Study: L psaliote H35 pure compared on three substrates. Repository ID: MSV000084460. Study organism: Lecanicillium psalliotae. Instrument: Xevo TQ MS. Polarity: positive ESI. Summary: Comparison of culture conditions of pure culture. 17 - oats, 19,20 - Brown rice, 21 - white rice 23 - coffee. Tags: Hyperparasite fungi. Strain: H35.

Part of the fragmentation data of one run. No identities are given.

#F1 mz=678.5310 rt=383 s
71.0884:26 115.0860:49 149.0426:24 173.0979:26 175.1037:30 247.2057:47 248.2042:50 264.2452:27 279.0821:35 291.2337:49 297.2897:25 310.2986:47 359.3053:26 377.3129:84 379.3276:22 379.3386:42 380.3378:27 384.7016:35 397.3199:22 397.3466:54 398.3466:31 432.3415:38 500.9157:61 511.2592:87 515.6773:26 522.9213:30 594.3407:26 616.9829:27 638.2017:33 659.5659:51 659.9955:37 661.4232:23 661.5989:62 662.5999:100 663.5883:26 665.9501:32

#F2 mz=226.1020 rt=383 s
71.0766:6 98.9612:43 99.9701:100 100.9550:5 100.9673:10 100.9753:4 101.9649:19 102.9682:7 107.0621:4 113.0619:4 114.9672:9 115.9685:4 117.9551:10 139.9860:15 139.9955:5 143.9604:8 145.9693:7 146.9594:4 148.0899:7 155.0861:6 163.0829:4 167.9918:7 169.1015:4 181.0903:7 188.1044:9 189.1253:5 193.0098:5 207.0327:5 210.0517:11 210.1120:5 223.8291:5 224.1511:4

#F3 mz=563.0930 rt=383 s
89.0619:10 93.0683:10 133.0842:15 133.0938:12 139.0326:11 177.0546:43 236.9169:9 246.8800:13 268.2198:14 281.2923:18 282.9949:9 318.7858:10 378.3141:10 400.9844:34 439.7957:12 441.7976:72 442.7965:17 460.9508:100 461.9294:9 461.9589:34 474.9852:16 475.0101:9 482.0989:10 549.0013:17 549.0239:24 551.0250:15

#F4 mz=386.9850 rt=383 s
102.0967:23 116.0589:35 117.0978:20 135.0379:17 145.0653:18 155.0694:100 157.0876:50 169.0195:16 185.1257:21 217.0966:18 219.1364:19 221.9814:35 262.8014:19 264.9910:25 283.2672:24 289.2059:18 305.9021:23 312.2308:32 319.9993:23 340.3256:28 341.3270:17 346.1266:23 347.2618:21 348.1337:31 368.3955:21 371.2359:27 385.3027:58

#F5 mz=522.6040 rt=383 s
101.0592:1 133.0845:1 198.9997:1 227.1317:1 282.0467:1 283.2623:1 285.1609:1 299.2202:1 312.8170:1 327.2066:2 355.7656:1 402.7820:1 409.0704:1 462.9541:2 464.3662:1 480.5500:2 491.2871:2 506.2845:2 507.2137:2 522.5976:100

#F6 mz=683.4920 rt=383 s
73.0505:23 83.0838:15 187.0905:15 223.0612:15 293.3020:17 304.0489:21 335.8523:14 341.0212:26 355.0682:12 382.1118:18 429.0738:26 437.3045:100 450.8150:18 463.2154:12 478.6531:13 495.4395:13 509.0831:12 533.2874:11 568.7575:17 573.3051:12 594.9426:44 597.0087:15 620.3904:16 622.3250:11 649.6396:15 669.9482:16 669.9727:13

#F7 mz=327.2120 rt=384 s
98.9622:6 100.9574:4 101.9604:4 115.9574:3 115.9663:4 117.9589:6 174.8624:6 175.8577:4 176.8605:16 195.9332:5 199.8685:3 201.8954:4 202.8566:10 203.8610:7 204.8535:25 205.8524:8 215.8913:54 216.8888:24 217.8857:100 218.8869:10 219.8860:10 222.8647:3 243.8866:64 244.8859:33 245.8811:84 246.8756:10 247.8781:11 268.9719:6 284.3014:4 285.2957:14 286.3077:3

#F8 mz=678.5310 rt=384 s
73.0480:15 89.0605:16 115.0832:65 137.0601:41 194.1278:16 221.1434:23 333.3446:15 337.2721:14 358.1615:23 377.3265:33 379.3396:100 397.3398:25 399.2989:26 404.9864:16 419.9370:23 444.1501:31 476.6618:19 477.9753:22 507.3099:13 517.6727:13 534.9506:14 594.9532:17 608.9733:36 659.5493:16 660.3863:19 660.5552:17 660.6661:27 663.4642:15 676.5325:21 678.5296:30

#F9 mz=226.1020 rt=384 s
58.9941:12 98.9624:61 99.9666:100 99.9865:15 100.9748:13 101.9657:98 107.0799:10 114.9607:14 115.9580:12 117.9815:20 139.0788:18 139.1687:15 142.9847:12 143.9442:25 143.9577:25 145.9578:44 146.9552:10 147.0388:15 148.0796:29 148.0892:21 181.1023:10 189.1219:16 191.1848:9 197.1209:32 200.1231:23 209.1873:10

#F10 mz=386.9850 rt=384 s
88.0490:21 108.0605:22 118.0844:16 155.0657:52 155.0756:100 167.8707:17 170.9942:24 171.0499:26 173.0779:53 187.0217:18 202.0523:15 217.8634:49 221.1515:28 244.9583:38 247.0109:16 250.1563:34 259.0968:28 262.1334:20 263.8669:16 283.1844:26 319.0191:24 323.3860:15 343.3448:40 349.2315:23 349.2549:18 350.2709:20 367.3330:18 368.3314:24 385.2932:20

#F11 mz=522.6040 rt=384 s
79.0574:20 89.0576:100 111.0787:20 133.0842:20 147.1100:28 184.0744:41 193.2026:24 213.1632:33 223.0668:20 245.1032:21 265.2584:30 268.3001:20 281.0570:20 287.1405:23 341.0115:40 342.9989:39 360.3903:20 377.9022:20 388.0808:20 425.1053:31 479.1570:38 513.0999:41

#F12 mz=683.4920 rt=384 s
95.0885:44 103.0693:31 191.1180:23 209.1799:32 269.1513:38 281.0609:64 297.2493:61 311.3005:23 314.7418:19 336.0800:18 341.0139:24 341.0253:45 344.1576:20 352.2806:18 355.0714:25 400.9867:20 425.3310:28 434.6502:26 447.7684:31 454.7604:20 544.4507:18 594.9241:21 621.2267:31 642.7226:25 643.5750:21 647.5151:100 664.6531:23 666.6414:19 669.2924:20 670.9671:27 681.5435:29

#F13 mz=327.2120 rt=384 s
57.9357:4 74.9309:4 98.9613:7 100.9588:16 115.9618:9 117.9603:10 174.8620:13 176.8575:11 192.8731:4 199.8817:4 201.8896:6 202.8617:29 203.8615:13 204.8473:14 204.8594:12 205.8430:4 205.8542:4 215.8886:86 216.8788:7 216.8898:22 217.8854:100 218.8834:29 219.8814:15 220.8682:3 222.8600:4 243.8826:77 244.8837:37 245.8788:84 246.8618:4 246.8766:16 246.8896:3 247.8761:14 247.8934:3 268.9807:4 285.2978:27 286.3015:4

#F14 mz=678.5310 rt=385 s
70.0690:24 131.0292:17 135.0807:19 177.1138:19 193.1160:28 247.2512:25 255.2406:33 263.1568:22 265.2587:26 301.0653:17 309.0996:19 309.2693:25 377.3130:100 378.3120:19 382.3117:29 395.3253:18 396.3463:20 397.3404:24 397.3549:23 398.9208:22 399.0932:36 445.1427:18 450.1901:19 453.4451:18 513.2327:63 514.9989:18 533.1699:31 551.0081:17 607.3757:18 608.9639:29 609.9888:17 610.9828:30 625.0098:24 660.5886:18 662.4781:20 662.5750:28

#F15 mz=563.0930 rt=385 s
73.0467:25 133.0935:14 147.0635:19 148.0695:13 177.1155:13 189.1655:33 204.0819:22 224.9137:66 282.2831:32 341.0132:13 357.1862:23 359.1641:13 377.1874:32 378.2630:15 397.2393:14 400.9798:17 441.7968:39 441.8240:16 446.2172:30 460.9658:78 475.0009:42 475.9884:16 483.2852:24 507.7465:15 547.3955:19 549.0264:13 563.0980:100

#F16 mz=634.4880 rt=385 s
102.1344:36 103.0416:38 119.0863:36 133.0953:37 149.0281:48 149.0942:37 165.0927:25 177.1248:100 207.0339:38 207.1040:65 230.1981:40 235.1201:45 247.2070:28 281.0547:34 283.2850:30 289.2630:50 291.2319:32 294.9701:30 309.2975:46 311.2953:48 327.9702:29 328.9665:92 341.0194:78 342.0109:34 343.0158:77 355.0692:68 357.0710:25 358.0472:45 418.0300:28 430.7647:36 481.2557:28 615.6009:47 616.5246:29 620.0919:28

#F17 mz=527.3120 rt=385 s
59.0473:6 89.0598:12 127.0892:6 131.0872:10 133.0840:6 197.0132:4 207.0614:5 217.1190:5 235.1687:10 253.2504:7 261.9918:15 269.1421:8 283.2573:11 287.1465:6 291.2269:5 297.1833:6 310.1683:4 328.8025:4 338.0159:4 398.4600:5 407.6893:4 407.7092:5 411.3966:8 447.2069:4 457.1534:9 486.3486:5 489.3664:7 509.5168:6 527.3053:100

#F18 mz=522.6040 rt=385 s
67.0561:24 114.0579:23 133.0815:23 207.0437:25 223.0610:46 250.9619:32 264.0398:25 281.0540:73 281.1013:22 282.0533:85 283.0498:47 284.0453:61 297.2087:33 299.0481:25 304.1288:24 327.2002:51 384.2301:23 394.1286:100 400.9827:75 402.1729:35 408.2593:64 426.9952:33 444.1938:37 502.1696:80 502.2436:20 504.3058:31 504.4318:25 505.5062:34

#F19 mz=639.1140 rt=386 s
147.0639:17 149.0609:4 149.1566:4 221.0833:4 283.2683:9 329.1507:5 400.9836:14 401.9785:7 401.9963:3 402.9805:7 460.9539:6 461.9462:8 534.9709:100 535.9708:52 536.1895:3 536.9615:38 537.9622:9 537.9803:4 623.0358:4 624.1223:4 639.1130:4

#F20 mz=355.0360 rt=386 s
73.0474:17 75.0752:13 109.0955:11 115.0595:12 129.0704:13 189.1187:45 201.0923:15 211.9019:14 215.8595:15 217.8569:11 252.2324:22 254.8634:22 254.8753:34 255.8758:19 265.0286:15 265.1935:13 266.9864:16 267.0060:100 285.0935:21 289.1268:13 293.2172:16 295.2701:26 311.1064:25 315.2551:12 315.9014:11 316.1926:11 317.2545:14 341.0185:11

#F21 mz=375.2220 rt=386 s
73.0490:16 85.1040:22 121.1102:16 124.0773:16 150.0420:24 171.1217:20 226.0965:16 233.2256:18 240.0801:23 246.9214:20 253.1829:22 253.8434:16 262.1282:18 267.0027:20 267.2181:20 267.9934:31 268.0099:15 275.8523:31 286.9118:18 294.1378:41 294.2084:29 310.1115:18 313.9744:15 318.0396:30 333.1753:24 333.1980:31 334.1133:76 336.3224:18 336.9655:17 337.3419:16 356.0738:21 357.0641:100

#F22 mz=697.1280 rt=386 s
89.0560:9 134.0938:5 147.0640:20 148.0690:6 149.0222:8 191.1818:9 211.0719:8 311.2937:100 312.2985:38 313.3036:7 371.2097:6 386.0988:7 411.1675:5 427.2988:6 453.3456:7 475.0034:17 476.0196:5 505.6078:7 534.9783:8 535.9791:5 537.5013:5 594.9215:10 595.3842:5 607.0801:4 607.8697:6 608.9885:29 609.9961:12 610.9753:11 611.9885:11 661.6402:6 693.8566:11 695.6158:12

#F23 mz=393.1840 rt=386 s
89.0588:33 95.0886:18 115.9580:27 125.0976:16 145.1024:16 169.0157:19 183.0638:33 185.0141:18 227.0971:25 245.1160:74 245.2239:19 252.8759:16 254.8479:45 254.8701:57 255.0718:35 271.7979:61 295.8940:19 303.2685:22 310.8353:17 310.8707:21 313.8634:24 317.9496:25 331.2991:16 333.2333:22 346.2601:18 348.1532:24 351.2110:100 353.2271:16 355.2942:17 356.1491:22 377.2938:19 377.3299:43

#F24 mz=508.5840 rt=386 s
103.0377:19 131.0733:25 133.0870:46 230.1192:21 242.2911:59 281.0602:21 309.1894:34 339.8884:19 367.0591:19 379.7645:43 385.1104:40 385.8221:28 400.9847:79 401.9792:24 403.3766:24 457.2384:19 466.5316:100 467.2330:18 467.5442:23 477.2775:18 492.5506:20

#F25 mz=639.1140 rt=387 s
105.0707:4 133.0140:4 147.0599:4 147.0719:22 149.0398:5 158.9616:4 221.0814:4 283.2571:9 283.2737:4 331.0612:8 333.2262:5 400.9813:20 402.0019:7 402.9790:4 409.7737:5 460.9528:15 461.9511:14 462.9563:4 468.9720:4 483.4174:4 534.9687:82 535.9666:100 536.9464:12 536.9749:24 537.9742:15 539.3091:5 579.4340:4 585.2274:10 586.2217:7 623.0273:9 623.0533:6 623.3934:4 624.0253:4 624.0658:4 625.0315:8 626.0369:6

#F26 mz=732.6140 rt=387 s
87.0440:17 89.0615:99 90.0665:11 117.0927:10 131.0667:6 133.0857:96 134.0895:11 172.1014:9 175.0923:7 177.1029:11 177.1142:28 180.1196:4 219.1277:9 221.1311:4 239.1546:4 265.1646:8 270.1367:4 283.1727:3 326.3078:6 327.2142:5 371.2270:8 373.2201:4 378.2927:4 399.2361:4 409.1342:18 453.1772:3 459.2822:6 503.3036:10 504.2882:4 547.3277:100 548.3365:41 548.3668:8 549.3439:13 651.9278:3 715.5085:4 732.6135:6

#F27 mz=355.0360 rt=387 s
73.0495:25 103.0735:17 149.1279:24 156.9814:16 182.8866:19 189.9413:19 210.8862:16 215.8505:34 215.8668:40 216.8630:38 224.7792:22 233.8566:27 235.8524:16 253.9270:15 254.8522:28 254.8686:66 255.8707:100 256.8907:42 259.1718:42 266.9926:28 268.9867:15 311.1005:46 311.1180:58 313.2167:34 315.2249:22 317.1991:17 318.2244:32 338.1959:24 341.0084:35

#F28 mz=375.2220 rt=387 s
119.0204:73 155.9996:39 191.1457:38 193.1691:39 203.8879:53 208.0700:47 255.2422:55 268.9741:35 273.9302:42 295.8486:39 295.8711:45 305.0742:48 309.9597:39 314.9886:42 319.9958:40 326.0575:35 331.2715:100 333.2825:74 335.2194:81 335.2304:38 336.0556:39 337.1047:53 342.0262:44 349.0345:90 356.0940:76 357.0704:56 357.0868:57 358.3586:42 359.0717:69 359.3093:40 361.2999:44

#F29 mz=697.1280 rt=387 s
55.0511:8 69.0754:7 89.0584:8 93.0285:9 123.1248:11 136.1243:13 147.0679:11 159.1036:7 181.1623:16 196.0741:8 221.0910:11 281.0518:18 291.1354:25 311.2814:23 311.2989:100 312.2965:21 427.3043:25 481.2431:8 491.2836:8 502.9956:14 517.1830:9 537.4721:8 550.4092:9 553.5406:9 590.8037:15 592.4606:8 594.9351:31 595.9435:9 595.9647:10 595.9847:8 608.9766:18 617.8370:19 641.4860:8 682.5175:27 695.4803:78 695.6249:14

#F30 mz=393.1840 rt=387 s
111.0439:53 126.0555:34 153.8859:32 157.0103:49 158.1031:34 183.1173:43 185.0163:42 217.8981:40 227.0178:100 228.9058:49 247.9302:51 253.9952:45 254.8808:86 255.8921:59 271.1169:40 271.7964:72 272.8988:34 273.1088:39 273.1222:36 277.1370:66 312.9505:47 314.8910:34 347.2553:47 349.1079:49 355.1112:40 374.2786:45 377.1524:79

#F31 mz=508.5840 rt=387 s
85.1021:3 89.0637:6 90.0629:8 97.0537:2 111.0429:1 117.0887:2 118.9160:1 119.0693:1 211.1507:3 236.1474:1 257.2602:1 270.3061:1 299.2816:2 313.1369:3 318.9755:3 339.1213:2 339.1880:1 354.9176:1 368.8284:2 375.2007:1 391.1792:2 401.9800:2 401.9992:2 415.3871:2 429.2393:2 429.2570:2 433.0773:2 456.1909:1 460.9654:2 469.2932:1 469.4420:1 485.2855:2 490.0515:1 491.0533:1 492.5499:2 508.5792:100

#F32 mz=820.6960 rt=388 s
89.0613:17 133.0846:100 159.0796:13 177.1060:13 217.0345:9 249.0739:9 252.9904:7 255.0442:7 309.1756:10 393.8498:14 419.2003:14 435.2498:7 463.3997:10 515.3197:9 519.8552:12 524.2491:7 525.2075:31 539.3738:10 545.1507:26 549.4557:7 549.5013:11 552.5274:10 561.2497:7 575.4501:8 578.5742:11 591.3022:11 591.3490:7 596.9340:9 658.4744:12 693.3364:14 731.9009:6 758.5482:11 762.4391:10 773.6840:8 780.4147:6 804.5189:9

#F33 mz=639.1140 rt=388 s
73.0289:6 147.0638:14 148.0734:5 149.0471:16 208.9976:6 283.2608:35 309.0512:6 329.3295:8 371.2466:7 372.3412:8 396.4175:7 400.9883:16 460.9509:24 460.9706:5 478.6592:7 479.0969:5 534.9662:100 535.9448:9 535.9768:42 536.0187:6 536.9716:21 549.0155:5 595.1846:7 599.5100:10 609.0032:17 619.5636:5 620.4114:5 637.2029:5 637.4319:7

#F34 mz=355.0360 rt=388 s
88.0233:53 111.0604:24 162.8748:18 164.8734:34 170.0232:86 176.8806:18 198.8966:21 211.8838:24 215.8635:51 217.8582:19 219.0361:33 228.1536:31 249.1089:21 254.8654:73 255.8677:45 256.8720:25 257.1043:34 266.0462:20 268.9918:26 269.0045:41 272.8879:100 279.1788:18 283.2672:17 285.0074:18 285.9278:20 289.1241:52 309.1287:18 311.1082:62 315.2289:53 316.1959:24 338.3361:19

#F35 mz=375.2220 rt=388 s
135.1103:35 137.1364:23 148.0914:30 149.0322:51 223.0096:27 234.8371:63 261.0824:23 267.9979:100 268.2147:36 271.1253:38 275.2368:24 275.8557:51 296.0283:24 296.2415:27 297.1261:42 305.0637:27 328.2908:33 331.1956:33 334.1406:24 334.2433:42 334.2716:23 336.3046:63 337.1090:34 338.2411:76 356.2833:23 357.0600:40 358.0625:24 359.2292:29 375.2184:75

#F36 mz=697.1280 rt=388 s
147.0656:13 300.2819:10 311.2949:100 312.2940:65 349.1816:8 371.1070:7 389.1760:13 400.6784:6 437.2372:6 475.0024:18 505.1664:15 511.0056:7 534.9691:11 535.9778:12 540.9730:9 551.5020:10 574.3425:14 580.2777:7 594.9301:11 595.9333:7 609.9862:8 610.9777:46 617.3377:6 642.2147:8 647.8480:8 666.9700:7 678.6342:7 679.6427:8 695.4580:25 695.4846:64 695.6190:7

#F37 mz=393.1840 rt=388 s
115.9618:100 122.0248:51 155.0679:41 156.0697:37 164.8702:73 170.9952:41 181.1041:49 197.1012:39 250.2189:39 254.8596:94 264.1414:51 267.9912:43 270.0201:39 271.0583:53 271.1198:78 290.9032:43 309.1615:41 309.2186:76 311.8680:82 313.8052:47 352.0136:73 352.1386:67 353.3282:41 354.1554:59 355.0747:59 355.0984:39 366.4040:37 372.7907:37 375.1758:78 376.2837:43 377.1916:53 377.2775:74 383.1660:53

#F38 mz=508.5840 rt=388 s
133.0876:3 177.1649:2 187.0993:3 220.1273:2 284.1194:2 347.7135:1 385.4611:3 394.9052:2 400.9742:5 401.9873:2 402.9937:3 403.0568:1 407.2198:2 425.1009:2 428.1222:2 463.1189:1 467.2317:2 467.5354:2 468.5347:1 469.2400:1 469.3314:2 486.2148:1 490.2341:1 495.3865:2 508.5788:100

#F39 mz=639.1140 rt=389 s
147.0537:34 147.0654:76 149.0484:13 221.0867:11 261.1342:10 280.2929:12 283.2634:74 284.2826:7 290.1239:12 297.2804:13 313.2744:9 357.3528:10 400.9794:14 459.2784:8 534.9651:100 534.9877:56 535.9804:35 536.9559:26 536.9759:32 551.0455:8 556.2343:20 565.5132:8 574.0673:7 608.9933:7 610.5175:8 621.2875:12 622.2732:8 635.3951:10

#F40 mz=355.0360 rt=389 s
87.0465:18 98.9632:19 135.9229:18 164.8760:23 165.9405:72 168.8619:21 200.0429:33 213.8726:20 215.8707:31 227.1367:14 231.8583:25 233.8518:22 236.0330:15 252.1498:19 254.8658:50 258.8846:24 267.0017:56 271.1214:51 272.8840:20 277.1029:29 289.1264:15 298.2516:26 311.1096:100 314.3180:14 315.0935:37 317.2047:29 321.1996:15 334.2141:27
